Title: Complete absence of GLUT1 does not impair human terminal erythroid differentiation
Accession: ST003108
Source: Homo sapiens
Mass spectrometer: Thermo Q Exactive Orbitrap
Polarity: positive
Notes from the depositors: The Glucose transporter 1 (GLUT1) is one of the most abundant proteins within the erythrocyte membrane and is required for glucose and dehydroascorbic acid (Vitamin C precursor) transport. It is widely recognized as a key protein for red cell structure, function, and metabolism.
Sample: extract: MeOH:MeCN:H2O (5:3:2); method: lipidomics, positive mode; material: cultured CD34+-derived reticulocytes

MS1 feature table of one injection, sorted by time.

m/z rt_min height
1007.655 2.48 3.6e5
744.552 2.48 3.4e5
259.190 2.48 3.2e5
429.369 2.48 2.6e5
816.574 2.51 2.0e6
991.661 2.51 7.3e5
950.634 2.51 6.4e5
796.547 2.51 4.1e5
742.537 2.51 3.5e5
312.326 2.51 2.7e5
361.273 2.55 3.8e5
844.605 2.55 3.3e5
836.543 2.55 2.8e5
812.543 2.55 2.2e5
338.341 2.57 1.0e7
650.475 2.57 3.5e6
673.527 2.57 5.2e5
758.568 2.57 4.1e5
788.578 2.57 3.9e5
396.395 2.57 2.5e5
832.511 2.59 1.3e6
1047.687 2.59 5.2e5
1007.663 2.59 3.9e5
786.563 2.59 2.8e5
419.315 2.61 1.3e6
798.563 2.61 9.4e5
477.369 2.61 5.1e5
838.559 2.61 3.7e5
363.289 2.61 2.8e5
337.273 2.61 2.4e5
808.512 2.61 2.4e5
153.139 2.64 8.5e5
784.585 2.64 4.0e5
719.569 2.64 2.7e5
814.559 2.64 2.6e5
858.526 2.64 2.3e5
934.639 2.66 1.1e7
975.665 2.66 8.0e6
802.594 2.66 2.7e6
834.527 2.66 7.5e5
824.578 2.66 2.3e5
339.289 2.66 2.3e5
687.543 2.66 2.3e5
865.577 2.66 2.2e5
599.503 2.66 2.1e5
366.373 2.68 3.8e5
433.331 2.68 2.9e5
675.543 2.70 1.8e7
810.527 2.70 3.8e6
800.579 2.70 2.1e6
625.518 2.70 2.8e5
389.305 2.70 2.1e5
842.581 2.72 5.4e5
801.550 2.72 3.0e5
701.558 2.74 1.3e7
132.138 2.74 2.5e6
798.527 2.74 4.6e5
723.486 2.74 3.3e5
886.557 2.74 2.3e5
1169.760 2.74 2.2e5
429.372 2.77 3.6e6
862.558 2.77 3.0e6
836.542 2.77 1.9e6
778.537 2.77 9.9e5
704.522 2.77 2.2e5
384.334 2.77 2.1e5
689.558 2.79 8.6e6
754.537 2.79 3.2e6
627.534 2.79 2.6e6
1031.691 2.79 2.1e6
1283.828 2.79 9.8e5
1267.832 2.79 6.1e5
727.573 2.79 5.7e5
887.562 2.79 5.0e5
447.346 2.79 4.9e5
519.343 2.79 2.8e5
860.647 2.79 2.2e5
801.647 2.79 2.1e5
812.542 2.81 3.4e7
834.524 2.81 1.2e6
854.567 2.81 6.6e5
505.400 2.81 6.1e5
715.574 2.81 6.0e5
737.499 2.81 4.6e5
826.558 2.81 4.5e5
736.490 2.81 4.2e5
788.543 2.81 3.6e5
341.305 2.81 2.2e5
780.552 2.83 1.4e7
838.605 2.83 3.8e6
830.568 2.83 3.1e6
838.557 2.83 2.3e6
802.535 2.83 3.0e5
703.573 2.85 1.2e8
756.552 2.85 6.3e6
462.146 2.85 5.6e6
706.537 2.85 4.9e6
445.119 2.85 4.4e6
725.555 2.85 3.1e6
184.073 2.85 2.8e6
768.552 2.85 2.7e6
730.537 2.85 2.4e6
814.604 2.85 2.1e6
744.552 2.85 1.6e6
864.572 2.85 1.1e6
826.604 2.85 9.8e5
383.330 2.85 7.7e5
788.589 2.85 7.6e5
738.505 2.87 3.0e6
788.520 2.87 2.6e6
890.635 2.87 1.9e6
856.582 2.87 1.1e6
890.588 2.87 8.4e5
1249.822 2.87 5.9e5
914.635 2.87 3.6e5
629.550 2.87 3.3e5
906.600 2.87 2.1e5
806.567 2.89 2.6e7
732.552 2.89 2.3e7
729.589 2.89 8.2e6
864.620 2.89 7.3e6
832.583 2.89 6.2e6
790.605 2.89 5.5e6
764.521 2.89 3.5e6
770.566 2.89 1.5e6
794.565 2.89 1.3e6
1251.836 2.89 1.2e6
714.505 2.89 7.1e5
828.549 2.89 6.8e5
728.557 2.89 6.2e5
1268.835 2.89 5.1e5
1226.806 2.89 5.0e5
764.555 2.89 4.7e5
369.351 2.89 2.5e5
782.567 2.91 3.5e8
758.568 2.91 1.5e8
840.620 2.91 3.2e7
804.549 2.91 6.0e6
820.523 2.91 1.9e6
717.588 2.91 1.6e6
1210.809 2.91 1.5e6
720.552 2.91 1.3e6
814.534 2.91 6.0e5
899.681 2.91 3.4e5
808.582 2.93 4.0e7
816.620 2.93 1.1e7
790.536 2.93 4.2e6
858.598 2.93 2.0e6
690.505 2.93 1.4e6
829.677 2.93 6.4e5
722.511 2.93 5.3e5
831.570 2.93 4.2e5
916.650 2.93 2.5e5
740.521 2.96 4.7e7
842.634 2.96 1.5e7
834.598 2.96 4.7e6
866.635 2.96 4.7e6
746.568 2.96 4.5e6
716.521 2.96 3.8e6
762.503 2.96 1.4e6
599.502 2.96 1.2e6
831.692 2.96 1.0e6
892.651 2.96 6.5e5
784.644 2.96 5.5e5
1208.796 2.96 4.5e5
734.568 2.98 3.9e7
766.536 2.98 2.2e7
796.582 2.98 9.2e6
766.572 2.98 8.1e6
731.605 2.98 5.4e6
772.583 2.98 4.1e6
818.603 2.98 3.3e6
742.572 2.98 2.4e6
718.573 2.98 1.7e6
748.526 2.98 1.6e6
854.635 2.98 1.3e6
824.625 2.98 1.1e6
816.553 2.98 1.1e6
756.550 2.98 1.0e6
790.571 2.98 8.6e5
876.656 2.98 4.0e5
768.588 3.00 3.2e7
536.164 3.00 3.2e7
792.588 3.00 1.1e7
744.588 3.00 5.8e6
792.551 3.00 4.8e6
826.641 3.00 2.4e6
860.614 3.00 1.7e6
850.641 3.00 1.1e6
754.536 3.00 9.2e5
822.597 3.00 4.9e5
760.583 3.02 2.8e8
794.603 3.02 5.3e7
818.636 3.02 2.3e7
724.526 3.02 8.9e6
852.656 3.02 5.3e6
757.620 3.02 2.0e6
748.583 3.02 1.7e6
816.586 3.02 1.1e6
774.541 3.02 1.1e6
1193.803 3.02 7.0e5
807.636 3.02 6.6e5
802.640 3.02 4.2e5
886.629 3.02 4.0e5
664.623 3.02 2.3e5
856.647 3.02 2.1e5
857.651 3.02 2.1e5
810.598 3.04 9.0e7
1194.815 3.04 5.2e7
786.599 3.04 4.6e7
750.542 3.04 1.6e7
868.651 3.04 1.1e7
1235.842 3.04 7.1e6
718.537 3.04 7.1e6
836.614 3.04 5.5e6
844.651 3.04 5.3e6
820.618 3.04 3.6e6
832.583 3.04 2.0e6
783.636 3.04 1.7e6
782.604 3.04 1.4e6
894.666 3.04 6.8e5
848.555 3.04 5.1e5
772.523 3.04 4.8e5
878.670 3.04 3.9e5
768.552 3.06 3.0e7
774.599 3.06 5.6e6
744.552 3.06 2.1e6
790.535 3.06 1.3e6
429.372 3.06 1.1e6
627.533 3.06 8.6e5
862.629 3.06 7.1e5
832.651 3.06 5.9e5
738.541 3.06 4.6e5
826.604 3.06 2.7e5
746.604 3.08 2.8e7
809.652 3.08 6.0e6
794.567 3.08 2.7e6
800.610 3.08 3.2e5
831.636 3.08 3.0e5
846.632 3.08 2.9e5
764.557 3.08 2.9e5
808.621 3.08 2.8e5
844.583 3.08 2.2e5
796.619 3.10 3.0e7
772.620 3.10 1.1e7
822.635 3.10 4.1e6
838.630 3.10 3.5e6
835.667 3.10 3.0e6
854.672 3.10 2.5e6
776.557 3.10 2.3e6
702.542 3.10 1.7e6
763.603 3.10 1.1e6
830.673 3.10 8.4e5
759.636 3.10 7.4e5
449.337 3.10 6.6e5
820.582 3.10 5.6e5
550.628 3.10 4.4e5
880.688 3.10 3.6e5
888.645 3.10 3.4e5
896.682 3.10 2.9e5
752.558 3.12 2.0e7
788.615 3.12 1.8e7
778.573 3.12 4.1e6
846.667 3.12 1.4e6
728.557 3.12 1.2e6
774.540 3.12 1.1e6
864.643 3.12 2.8e5
666.638 3.12 2.2e5
811.667 3.14 1.5e7
785.652 3.14 4.9e6
796.584 3.14 1.9e6
746.568 3.14 9.6e5
833.649 3.14 9.6e5
848.649 3.14 6.5e5
203.113 3.14 2.9e5
800.555 3.14 2.5e5
721.506 3.17 1.9e7
663.453 3.17 1.8e7
837.683 3.17 3.0e6
780.589 3.19 4.0e6
824.650 3.19 1.5e6
774.635 3.19 1.5e6
802.571 3.19 4.6e5
813.683 3.21 7.7e6
850.667 3.21 4.1e5
730.573 3.21 3.8e5
788.672 3.21 3.2e5
839.696 3.23 6.7e5
876.684 3.23 2.5e5
399.178 3.51 5.2e5
381.167 3.54 2.3e5
441.225 3.54 2.2e5
796.738 3.67 3.0e5
810.754 3.69 2.3e5
824.770 3.71 3.3e5
478.389 3.73 2.8e5
183.186 3.75 1.4e6
149.023 3.75 8.0e5
198.205 3.78 2.2e5
197.201 3.89 1.7e6
256.263 3.89 1.2e6
169.170 3.89 7.8e5
155.154 3.89 7.4e5
284.295 3.89 6.9e5
141.139 3.91 3.9e5
376.212 3.95 3.8e6
484.269 3.95 1.3e6
437.273 3.95 4.2e5
479.320 3.95 2.9e5
130.159 3.97 6.0e5
338.342 3.97 3.4e5
436.269 4.06 1.6e6
418.259 4.06 1.0e6
478.316 4.06 1.0e6
526.316 4.06 3.2e5
436.234 4.06 2.8e5
419.243 4.08 4.6e5
418.222 4.08 3.1e5
251.164 4.12 4.1e5
394.222 4.23 4.3e6
209.117 4.23 2.6e6
191.107 4.23 7.6e5
359.205 4.23 6.6e5
466.259 4.23 6.2e5
377.196 4.23 4.3e5
135.080 4.23 4.1e5
239.106 4.23 2.3e5
167.154 4.34 2.6e5
247.051 4.47 5.5e5
290.082 4.56 3.0e5
358.201 4.67 2.7e6
419.262 4.67 2.6e5
132.138 4.78 4.4e6
249.254 4.78 1.1e6
263.269 4.78 4.6e5
146.154 4.78 4.6e5
235.238 4.80 1.0e6
199.999 4.80 9.2e5
159.019 4.80 7.9e5
181.014 4.80 6.7e5
200.059 4.80 6.6e5
219.030 4.80 6.2e5
261.181 4.80 5.3e5
219.090 4.80 4.8e5
203.113 4.80 4.7e5
140.986 4.80 4.4e5
178.050 4.80 4.0e5
184.082 4.80 3.8e5
197.022 4.80 3.2e5
161.014 4.80 3.1e5
158.011 4.80 3.1e5
183.010 4.80 2.6e5
204.995 4.80 2.4e5
238.061 4.80 2.2e5
198.209 4.82 3.4e6
199.001 4.82 2.7e6
256.275 4.82 1.6e6
139.988 4.82 1.5e6
218.032 4.82 9.4e5
158.165 4.82 6.8e5
282.290 4.82 5.7e5
184.181 4.82 3.0e5
157.975 4.82 2.5e5
175.001 4.82 2.4e5
155.995 4.82 2.4e5
140.996 4.82 2.3e5
277.176 4.84 4.3e6
395.411 4.84 3.8e6
146.165 4.84 2.3e6
227.223 4.84 1.4e6
245.234 4.84 6.1e5
279.254 4.84 2.5e5
202.228 4.84 2.1e5
140.105 4.86 3.2e5
154.120 4.86 2.6e5
